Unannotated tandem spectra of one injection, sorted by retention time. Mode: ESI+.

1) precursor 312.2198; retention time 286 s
(85.063 27)
(111.118 23)
(121.103 22)
(125.093 27)
(183.119 22)
(238.066 27)
(265.203 23)
(275.199 100)
(277.216 57)
(278.250 29)
(293.210 81)
(294.044 27)
(295.235 37)
(310.152 34)

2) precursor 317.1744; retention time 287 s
(99.076 15)
(113.055 14)
(149.063 46)
(161.091 12)
(181.116 13)
(196.177 12)
(207.101 19)
(216.126 14)
(279.192 11)
(279.229 12)
(283.099 12)
(299.161 100)
(300.159 13)
(317.176 92)

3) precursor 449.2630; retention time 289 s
(101.056 12)
(155.111 12)
(221.150 13)
(233.154 13)
(241.125 12)
(253.116 15)
(259.167 14)
(289.172 14)
(371.213 16)
(385.131 12)
(432.251 19)
(433.301 24)
(447.232 18)
(449.260 100)

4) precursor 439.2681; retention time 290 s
(97.099 22)
(98.104 24)
(137.096 29)
(143.106 20)
(147.116 23)
(161.114 21)
(225.146 27)
(227.125 40)
(231.124 21)
(241.135 21)
(276.173 20)
(293.216 21)
(369.160 26)
(439.266 100)

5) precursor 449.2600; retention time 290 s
(107.082 9)
(121.101 10)
(127.078 9)
(147.120 13)
(149.088 10)
(191.099 9)
(201.118 10)
(259.153 14)
(315.145 9)
(321.161 9)
(411.324 10)
(431.251 66)
(446.258 9)
(449.260 100)

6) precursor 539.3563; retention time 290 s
(86.071 26)
(139.070 31)
(147.116 34)
(173.115 27)
(175.040 28)
(184.074 27)
(227.131 34)
(245.137 47)
(259.209 32)
(397.221 29)
(399.237 43)
(519.324 36)
(521.342 59)
(539.360 100)

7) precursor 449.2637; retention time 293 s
(149.025 14)
(203.128 14)
(227.127 42)
(227.159 20)
(228.125 30)
(244.105 16)
(245.133 63)
(247.129 13)
(259.154 35)
(293.208 31)
(429.249 23)
(431.258 95)
(432.250 16)
(449.262 100)

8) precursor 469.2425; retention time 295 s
(107.084 14)
(137.091 13)
(147.113 22)
(183.109 18)
(206.057 13)
(227.133 15)
(261.073 18)
(262.147 14)
(297.113 14)
(409.259 15)
(433.298 15)
(453.266 16)
(467.248 16)
(469.238 100)

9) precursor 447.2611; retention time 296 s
(99.042 32)
(125.095 26)
(137.025 20)
(167.106 25)
(171.118 22)
(175.110 22)
(190.114 20)
(213.159 20)
(219.137 20)
(227.132 53)
(245.136 100)
(307.150 23)
(429.243 24)
(431.262 22)

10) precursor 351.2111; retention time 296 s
(127.115 8)
(145.102 9)
(159.117 10)
(201.151 9)
(223.128 7)
(241.028 7)
(289.177 8)
(293.168 8)
(295.219 14)
(317.138 10)
(333.208 8)
(335.204 10)
(349.208 20)
(351.213 100)

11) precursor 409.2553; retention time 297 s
(99.046 29)
(108.087 29)
(121.104 27)
(125.093 53)
(138.052 27)
(159.109 32)
(223.128 45)
(227.170 32)
(229.154 32)
(351.213 31)
(378.223 32)
(389.198 36)
(389.254 34)
(407.257 100)

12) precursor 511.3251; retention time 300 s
(97.066 31)
(121.103 32)
(123.084 33)
(151.110 35)
(183.132 60)
(189.128 35)
(207.105 31)
(207.138 31)
(227.160 32)
(232.177 33)
(260.139 33)
(275.132 39)
(415.287 32)
(509.296 100)

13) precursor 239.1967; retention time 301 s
(137.097 26)
(137.128 20)
(139.072 14)
(141.093 32)
(155.105 23)
(157.090 12)
(163.076 14)
(221.150 26)
(239.197 100)

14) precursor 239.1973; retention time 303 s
(105.033 14)
(109.099 7)
(126.136 13)
(137.133 10)
(163.074 7)
(179.134 6)
(239.197 100)

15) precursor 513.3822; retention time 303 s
(85.099 41)
(97.063 28)
(99.114 71)
(121.036 30)
(147.110 31)
(155.180 54)
(167.072 30)
(169.095 29)
(217.212 100)
(218.220 29)
(289.114 28)
(293.204 28)
(311.216 36)
(450.323 28)

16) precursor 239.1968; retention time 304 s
(97.061 8)
(105.030 9)
(163.075 73)
(183.173 12)
(193.112 6)
(195.136 15)
(205.199 13)
(239.199 100)

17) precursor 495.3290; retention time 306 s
(99.042 43)
(123.079 93)
(167.112 69)
(183.135 54)
(193.129 57)
(199.168 47)
(205.122 44)
(235.140 54)
(245.145 54)
(357.145 49)
(457.307 49)
(475.303 86)
(477.297 66)
(493.312 100)

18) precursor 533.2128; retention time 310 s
(111.115 28)
(181.154 25)
(209.155 30)
(217.118 29)
(241.079 32)
(248.168 26)
(255.225 35)
(367.223 31)
(437.265 31)
(513.285 27)
(516.343 29)
(531.286 40)
(531.368 43)
(533.220 100)

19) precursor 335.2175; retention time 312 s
(149.135 27)
(169.094 24)
(177.127 17)
(180.144 20)
(181.099 17)
(223.183 23)
(249.187 21)
(269.135 18)
(276.171 18)
(289.179 17)
(294.249 20)
(317.246 19)
(333.205 21)
(335.216 100)

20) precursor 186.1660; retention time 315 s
(100.074 16)
(107.066 15)
(114.092 83)
(128.105 62)
(142.116 28)
(148.974 16)
(155.122 17)
(156.136 21)
(157.143 16)
(168.136 31)
(170.151 30)
(182.152 24)
(184.170 15)
(186.167 100)

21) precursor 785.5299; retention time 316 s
(135.085 3)
(209.153 2)
(265.136 2)
(268.262 100)
(269.268 21)
(270.273 4)
(359.223 2)
(371.324 81)
(372.330 17)
(373.330 3)
(413.261 3)
(684.496 2)
(770.492 2)
(783.466 4)

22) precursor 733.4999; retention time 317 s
(177.053 9)
(231.162 3)
(249.144 3)
(268.262 74)
(269.265 20)
(290.242 4)
(333.170 4)
(335.300 7)
(357.139 3)
(371.326 47)
(372.334 12)
(393.307 100)
(394.309 18)
(731.451 3)

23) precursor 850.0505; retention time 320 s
(246.921 7)
(299.165 8)
(327.981 4)
(445.239 4)
(471.982 6)
(523.950 6)
(563.970 7)
(583.969 7)
(655.978 4)
(675.979 19)
(807.998 100)
(809.009 28)
(810.003 4)
(850.049 40)

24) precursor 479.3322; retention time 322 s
(95.085 36)
(109.102 49)
(113.094 37)
(137.099 52)
(161.095 59)
(165.088 40)
(173.128 68)
(189.126 44)
(209.111 48)
(209.152 42)
(321.208 43)
(461.295 69)
(477.281 100)
(477.330 71)

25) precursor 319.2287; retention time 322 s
(95.083 8)
(107.082 5)
(109.096 4)
(123.114 6)
(253.157 4)
(273.222 6)
(274.233 4)
(277.183 18)
(295.192 36)
(296.200 7)
(301.219 100)
(302.219 15)
(303.217 4)
(319.228 27)

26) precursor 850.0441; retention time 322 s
(227.927 7)
(229.141 5)
(236.955 5)
(319.938 9)
(431.941 5)
(465.256 5)
(523.955 6)
(543.958 10)
(563.966 6)
(655.976 6)
(675.984 15)
(808.002 100)
(809.001 19)
(850.045 37)

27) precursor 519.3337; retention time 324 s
(135.075 49)
(143.105 48)
(177.123 47)
(183.104 56)
(184.069 77)
(195.132 100)
(197.127 56)
(227.127 47)
(230.175 61)
(240.188 53)
(277.177 54)
(337.108 73)
(481.360 65)
(517.311 82)

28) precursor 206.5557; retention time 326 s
(105.032 100)
(106.032 8)
(137.010 9)
(154.138 3)
(160.984 10)
(161.844 4)
(178.996 8)

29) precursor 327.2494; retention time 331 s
(97.099 10)
(101.056 8)
(111.112 9)
(117.053 12)
(128.112 8)
(135.121 9)
(153.088 13)
(189.108 7)
(227.222 9)
(263.195 8)
(268.264 7)
(275.203 12)
(292.258 8)
(327.250 100)

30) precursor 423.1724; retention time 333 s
(156.066 8)
(171.072 12)
(219.213 11)
(273.170 20)
(291.185 11)
(311.228 8)
(317.204 11)
(327.249 59)
(343.223 20)
(344.227 19)
(361.223 36)
(362.232 13)
(407.189 8)
(423.173 100)

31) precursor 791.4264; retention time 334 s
(327.247 100)
(328.250 23)
(349.300 9)
(366.325 7)
(371.281 10)
(372.271 7)
(385.296 8)
(407.206 48)
(408.208 10)
(451.228 17)
(452.235 10)
(467.190 15)
(473.211 20)
(789.456 9)

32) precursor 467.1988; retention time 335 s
(159.120 8)
(184.070 8)
(209.160 11)
(211.136 8)
(225.167 8)
(233.075 8)
(273.169 10)
(317.197 18)
(335.209 9)
(387.247 43)
(388.242 11)
(405.247 11)
(406.246 8)
(467.198 100)

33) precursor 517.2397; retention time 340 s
(104.105 5)
(165.091 1)
(184.074 19)
(185.081 1)
(258.110 1)
(283.172 4)
(393.254 1)
(397.292 2)
(437.343 14)
(438.354 3)
(439.357 2)
(502.321 1)
(515.212 1)
(517.241 100)

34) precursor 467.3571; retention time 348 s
(89.058 15)
(133.084 53)
(153.096 12)
(177.110 52)
(221.136 28)
(229.214 18)
(273.237 13)
(283.170 17)
(327.201 54)
(385.290 49)
(386.308 20)
(428.299 12)
(465.280 14)
(467.360 100)

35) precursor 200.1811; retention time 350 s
(97.069 33)
(97.104 20)
(99.076 23)
(100.073 64)
(101.056 32)
(114.090 25)
(123.118 42)
(128.105 27)
(139.150 26)
(142.126 22)
(156.134 33)
(182.151 27)
(184.169 61)
(200.182 100)

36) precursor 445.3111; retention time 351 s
(89.056 2)
(133.085 5)
(145.102 2)
(177.110 4)
(195.117 3)
(197.156 2)
(221.136 4)
(244.098 2)
(287.151 3)
(317.169 2)
(363.309 21)
(364.314 6)
(443.331 2)
(445.310 100)

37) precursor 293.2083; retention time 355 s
(105.070 24)
(126.095 16)
(135.078 22)
(149.131 16)
(178.117 17)
(193.124 20)
(203.174 16)
(217.161 21)
(223.126 20)
(252.064 17)
(274.179 18)
(275.203 57)
(291.191 17)
(293.206 100)

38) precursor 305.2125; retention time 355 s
(91.056 100)
(94.060 38)
(97.099 42)
(149.092 43)
(179.076 37)
(193.115 37)
(212.238 85)
(213.234 49)
(247.204 31)
(263.194 35)
(279.232 32)
(288.279 32)
(289.222 43)
(303.193 36)

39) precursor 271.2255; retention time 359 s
(97.087 6)
(109.100 8)
(111.114 13)
(133.098 7)
(137.129 6)
(148.117 7)
(169.123 6)
(209.222 5)
(212.208 6)
(216.181 5)
(224.212 7)
(253.186 6)
(253.225 5)
(271.229 100)

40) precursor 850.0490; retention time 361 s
(163.088 5)
(283.145 4)
(289.939 4)
(451.945 8)
(471.970 4)
(531.733 7)
(543.959 6)
(563.966 7)
(583.986 6)
(675.980 9)
(808.002 100)
(808.997 19)
(831.470 5)
(850.056 29)

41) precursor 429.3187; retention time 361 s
(109.027 15)
(125.094 19)
(135.079 18)
(159.119 18)
(195.091 13)
(235.148 16)
(247.204 17)
(287.130 20)
(307.145 16)
(308.301 16)
(313.225 16)
(323.318 33)
(324.331 18)
(429.320 100)

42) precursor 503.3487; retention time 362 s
(111.076 13)
(141.126 8)
(183.098 8)
(204.136 10)
(205.163 8)
(223.135 11)
(275.180 9)
(347.181 8)
(465.322 11)
(487.361 10)
(488.327 8)
(501.314 13)
(501.358 10)
(503.353 100)

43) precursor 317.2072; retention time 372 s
(111.114 100)
(149.057 96)
(199.144 83)
(202.082 100)
(287.139 28)
(297.234 64)

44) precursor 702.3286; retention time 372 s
(133.086 4)
(163.074 100)
(164.076 13)
(233.144 3)
(335.185 3)
(343.154 40)
(344.163 4)
(345.152 3)
(360.183 8)
(360.283 3)
(361.233 8)
(362.237 5)
(365.134 45)
(467.366 3)

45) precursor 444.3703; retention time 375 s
(97.061 25)
(99.049 18)
(105.069 20)
(107.084 18)
(147.123 21)
(175.108 19)
(177.128 22)
(217.204 18)
(218.128 19)
(257.149 18)
(275.184 21)
(379.199 22)
(427.314 18)
(444.371 100)

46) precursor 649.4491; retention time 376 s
(87.112 5)
(133.083 5)
(165.092 9)
(177.107 12)
(184.070 5)
(232.107 5)
(290.271 6)
(451.250 5)
(459.319 5)
(475.316 5)
(507.273 5)
(631.420 6)
(646.444 7)
(649.447 100)

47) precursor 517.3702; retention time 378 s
(159.113 5)
(171.099 5)
(189.084 4)
(211.117 5)
(247.200 5)
(249.184 5)
(311.252 4)
(377.324 7)
(391.345 4)
(395.330 5)
(397.301 3)
(454.297 3)
(515.354 9)
(517.370 100)

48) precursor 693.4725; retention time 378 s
(128.077 4)
(133.084 5)
(177.109 18)
(219.115 5)
(247.206 5)
(263.119 3)
(291.233 19)
(292.232 6)
(353.227 4)
(375.227 3)
(383.183 15)
(485.335 3)
(543.277 3)
(693.477 100)

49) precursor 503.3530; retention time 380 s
(176.150 4)
(189.115 5)
(219.135 4)
(227.124 8)
(236.148 4)
(245.136 8)
(319.131 4)
(367.167 4)
(483.361 5)
(483.391 7)
(500.390 5)
(501.252 4)
(501.334 7)
(503.354 100)

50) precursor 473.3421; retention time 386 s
(89.060 3)
(147.120 3)
(184.073 4)
(205.172 3)
(247.139 3)
(269.229 3)
(331.191 5)
(331.230 4)
(355.257 3)
(386.286 3)
(406.198 3)
(432.235 3)
(437.337 3)
(473.343 100)

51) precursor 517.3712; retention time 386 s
(121.064 3)
(125.056 3)
(125.091 2)
(151.148 5)
(211.135 2)
(241.142 2)
(265.092 3)
(267.119 2)
(431.286 3)
(514.354 3)
(515.291 4)
(515.330 3)
(515.369 10)
(517.373 100)

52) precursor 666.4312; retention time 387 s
(170.128 2)
(184.072 100)
(185.077 4)
(186.078 2)
(195.132 3)
(325.222 4)
(326.236 2)
(353.161 3)
(363.172 2)
(383.147 3)
(663.386 4)
(663.457 7)
(664.475 3)
(666.438 51)

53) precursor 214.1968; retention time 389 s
(83.085 63)
(95.083 100)
(101.056 23)
(109.061 68)
(109.097 76)
(142.122 66)
(170.117 97)
(178.172 79)
(195.178 80)
(205.934 80)
(210.185 76)

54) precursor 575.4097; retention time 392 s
(89.057 3)
(163.073 3)
(183.109 3)
(185.135 3)
(249.148 3)
(277.096 3)
(347.251 3)
(365.133 3)
(405.228 3)
(527.329 3)
(573.323 3)
(573.375 4)
(573.406 6)
(575.414 100)

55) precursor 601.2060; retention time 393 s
(177.110 2)
(178.117 2)
(179.107 2)
(233.076 9)
(233.120 2)
(234.084 2)
(261.107 4)
(381.091 10)
(382.096 2)
(519.297 3)
(598.462 3)
(599.348 2)
(599.384 3)
(601.203 100)

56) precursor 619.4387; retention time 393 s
(225.933 1)
(285.954 2)
(311.945 1)
(319.224 2)
(321.246 2)
(347.966 2)
(359.265 1)
(413.984 2)
(477.989 1)
(540.010 3)
(617.358 1)
(617.401 1)
(617.449 1)
(619.438 100)

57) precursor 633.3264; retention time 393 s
(175.105 1)
(239.081 2)
(317.175 1)
(337.093 1)
(513.373 11)
(514.374 3)
(529.367 1)
(553.364 1)
(553.432 3)
(554.436 1)
(630.401 1)
(631.367 2)
(631.420 1)
(633.323 100)

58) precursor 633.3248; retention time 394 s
(143.000 3)
(159.120 3)
(167.101 2)
(193.146 2)
(223.137 3)
(239.084 2)
(271.262 4)
(315.291 3)
(337.095 4)
(513.374 13)
(553.430 10)
(554.420 3)
(631.413 4)
(633.324 100)

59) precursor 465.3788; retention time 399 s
(89.061 14)
(111.116 11)
(133.083 37)
(134.086 8)
(155.111 7)
(177.111 29)
(193.117 7)
(271.262 15)
(283.173 79)
(284.182 13)
(315.289 15)
(325.269 19)
(427.206 8)
(465.380 100)

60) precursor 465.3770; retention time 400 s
(83.087 10)
(89.059 15)
(133.083 36)
(177.108 21)
(189.128 11)
(203.173 8)
(271.266 9)
(283.174 68)
(315.281 10)
(325.271 29)
(326.280 17)
(406.229 11)
(463.297 17)
(465.380 100)

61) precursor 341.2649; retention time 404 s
(109.094 2)
(135.118 2)
(151.108 2)
(181.163 2)
(203.138 3)
(223.169 2)
(225.068 3)
(240.231 3)
(288.283 3)
(293.214 3)
(296.296 3)
(323.260 3)
(339.246 3)
(341.264 100)

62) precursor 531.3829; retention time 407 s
(151.109 4)
(187.146 8)
(195.123 5)
(196.127 4)
(221.152 3)
(239.146 4)
(391.337 31)
(392.345 5)
(435.367 11)
(452.394 8)
(469.326 7)
(529.349 4)
(529.383 4)
(531.385 100)

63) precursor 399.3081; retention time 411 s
(83.089 4)
(125.128 3)
(140.102 4)
(142.931 6)
(143.100 3)
(229.196 5)
(246.150 4)
(293.207 5)
(296.292 7)
(297.296 4)
(321.227 4)
(397.200 16)
(397.284 6)
(399.307 100)

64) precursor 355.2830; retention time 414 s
(109.110 18)
(140.084 16)
(155.141 14)
(163.144 12)
(199.145 11)
(239.235 15)
(245.223 26)
(263.236 27)
(264.242 11)
(266.196 16)
(267.210 13)
(331.297 29)
(335.282 13)
(355.278 100)

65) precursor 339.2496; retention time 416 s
(119.086 10)
(135.114 8)
(147.083 8)
(195.208 6)
(201.000 5)
(227.205 7)
(293.238 5)
(319.236 5)
(322.283 7)
(323.230 11)
(329.187 4)
(337.102 59)
(337.270 13)
(339.248 100)

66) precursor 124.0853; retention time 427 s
(123.083 17)
(124.086 100)
(124.109 4)

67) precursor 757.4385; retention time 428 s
(93.073 5)
(97.063 5)
(189.134 4)
(225.152 4)
(313.287 4)
(339.281 4)
(412.385 4)
(441.220 8)
(442.221 10)
(674.541 4)
(677.482 100)
(678.482 34)
(679.485 12)
(755.486 4)

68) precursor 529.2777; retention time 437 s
(145.098 2)
(203.179 3)
(233.111 3)
(239.146 3)
(251.122 2)
(261.178 2)
(313.214 2)
(319.219 6)
(409.332 5)
(449.394 2)
(451.355 4)
(467.348 2)
(485.257 5)
(529.276 100)

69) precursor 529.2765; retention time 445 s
(149.137 1)
(195.138 1)
(239.148 10)
(240.156 1)
(275.202 1)
(299.293 2)
(409.322 1)
(425.324 1)
(449.330 2)
(449.383 11)
(450.386 3)
(469.345 1)
(527.367 1)
(529.279 100)

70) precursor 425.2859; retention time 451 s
(83.083 8)
(97.100 8)
(99.040 8)
(149.134 8)
(181.110 12)
(229.200 8)
(243.025 8)
(275.120 11)
(291.205 9)
(295.161 10)
(324.320 24)
(405.226 12)
(423.304 40)
(425.287 100)

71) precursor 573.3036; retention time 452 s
(133.085 1)
(177.110 1)
(221.139 1)
(283.177 2)
(284.175 1)
(453.354 4)
(469.350 1)
(470.348 1)
(493.346 1)
(493.407 11)
(494.408 4)
(495.415 1)
(571.392 2)
(573.303 100)

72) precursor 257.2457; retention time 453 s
(83.047 11)
(95.086 15)
(97.063 8)
(110.100 13)
(117.089 14)
(121.108 10)
(130.094 11)
(131.102 13)
(175.138 9)
(215.070 11)
(219.209 9)
(237.224 10)
(239.232 13)
(257.249 100)

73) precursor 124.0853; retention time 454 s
(123.078 9)
(123.966 7)
(124.025 5)
(124.084 100)

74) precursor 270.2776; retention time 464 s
(82.073 13)
(85.101 21)
(111.079 19)
(115.077 12)
(125.095 9)
(127.145 10)
(135.112 8)
(201.181 23)
(209.182 11)
(211.204 12)
(229.209 14)
(251.169 12)
(270.281 100)

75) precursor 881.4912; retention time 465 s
(185.067 1)
(265.100 1)
(279.125 1)
(383.325 1)
(717.499 2)
(761.541 8)
(762.551 3)
(780.560 6)
(781.570 3)
(801.604 2)
(802.599 1)
(877.590 2)
(879.580 1)
(881.486 100)

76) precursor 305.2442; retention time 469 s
(121.093 3)
(137.013 14)
(187.152 7)
(249.107 8)
(263.207 5)
(305.243 100)

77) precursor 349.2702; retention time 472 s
(123.038 2)
(125.097 2)
(140.991 2)
(167.103 2)
(186.139 4)
(250.109 2)
(275.124 3)
(304.196 3)
(335.288 1)
(347.144 7)
(347.247 4)
(347.296 2)
(347.325 2)
(349.267 100)

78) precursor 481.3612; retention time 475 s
(113.061 6)
(126.096 9)
(167.031 6)
(167.071 8)
(181.084 6)
(189.083 6)
(209.111 6)
(223.095 9)
(242.204 8)
(257.190 7)
(293.167 6)
(478.355 7)
(479.332 10)
(481.363 100)

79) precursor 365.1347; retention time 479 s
(91.051 64)
(105.070 67)
(109.099 58)
(122.031 58)
(123.116 51)
(133.096 100)
(137.062 65)
(149.021 55)
(159.116 98)
(221.160 53)
(235.130 58)
(291.089 62)
(323.249 50)
(342.192 61)

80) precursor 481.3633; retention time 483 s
(189.093 10)
(193.086 11)
(203.136 10)
(209.114 13)
(237.108 11)
(250.114 18)
(293.137 9)
(294.208 9)
(303.244 10)
(447.388 10)
(459.285 10)
(479.270 48)
(479.338 41)
(481.363 100)

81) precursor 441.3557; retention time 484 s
(161.131 4)
(175.000 4)
(175.145 5)
(181.081 6)
(184.107 4)
(186.194 4)
(187.130 7)
(207.128 4)
(407.313 4)
(425.341 6)
(439.315 11)
(439.347 5)
(439.505 5)
(441.351 100)

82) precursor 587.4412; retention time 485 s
(111.080 8)
(159.114 7)
(168.102 8)
(180.036 7)
(199.127 7)
(209.185 6)
(231.084 8)
(267.268 7)
(297.251 6)
(341.334 6)
(529.370 6)
(584.462 6)
(585.403 14)
(587.447 100)

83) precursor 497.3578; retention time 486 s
(83.049 54)
(98.982 57)
(162.093 49)
(177.090 54)
(179.107 54)
(191.106 68)
(256.225 48)
(257.222 47)
(265.138 64)
(282.228 64)
(287.194 51)
(381.279 100)
(419.378 91)
(494.565 49)

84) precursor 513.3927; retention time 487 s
(189.163 100)
(191.178 94)
(193.122 15)
(201.160 29)
(203.178 83)
(213.149 23)
(263.199 37)
(453.374 49)
(454.377 24)
(493.437 25)
(510.396 17)
(511.362 16)
(511.398 39)
(513.396 92)

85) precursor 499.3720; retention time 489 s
(119.089 31)
(133.087 28)
(135.116 30)
(182.089 28)
(197.110 26)
(209.117 28)
(323.268 25)
(337.188 33)
(420.364 28)
(459.327 76)
(465.354 44)
(496.258 27)
(497.367 72)
(499.376 100)

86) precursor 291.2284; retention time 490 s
(93.066 13)
(124.087 18)
(145.098 15)
(163.145 15)
(204.774 6)
(273.142 6)
(289.164 11)
(289.242 12)
(291.224 100)

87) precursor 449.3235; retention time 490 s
(98.069 26)
(149.062 32)
(165.161 15)
(171.113 16)
(187.134 16)
(205.023 19)
(233.221 15)
(238.167 19)
(372.292 17)
(431.355 26)
(446.359 19)
(447.260 24)
(447.319 16)
(449.320 100)

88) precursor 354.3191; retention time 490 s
(121.058 27)
(131.088 22)
(163.147 44)
(185.114 23)
(193.082 25)
(207.098 26)
(313.295 47)
(314.309 26)
(324.323 60)
(324.691 25)
(331.295 64)
(332.306 25)
(339.238 35)
(354.315 100)

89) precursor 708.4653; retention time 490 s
(123.084 5)
(133.103 5)
(177.114 10)
(286.171 5)
(287.232 4)
(377.204 4)
(421.207 4)
(483.259 4)
(704.510 5)
(705.431 6)
(705.483 11)
(705.990 9)
(706.490 20)
(708.464 100)

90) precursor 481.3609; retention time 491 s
(147.117 10)
(179.071 12)
(183.099 11)
(209.079 13)
(209.113 16)
(211.139 12)
(299.063 10)
(333.056 11)
(407.233 10)
(423.368 16)
(465.358 12)
(479.262 14)
(479.377 30)
(481.363 100)

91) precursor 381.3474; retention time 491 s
(98.102 20)
(119.086 22)
(145.099 21)
(159.118 29)
(161.129 25)
(175.156 16)
(197.130 17)
(199.155 16)
(208.214 22)
(223.169 18)
(229.156 16)
(241.190 16)
(339.204 20)
(381.346 100)

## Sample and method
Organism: Homo sapiens
MS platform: maXis
Preparation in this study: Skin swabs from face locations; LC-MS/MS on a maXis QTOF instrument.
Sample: treatment: Colgate facial cleanser; time: day 1, 0 hours after first use; material: facial skin swab
Dataset: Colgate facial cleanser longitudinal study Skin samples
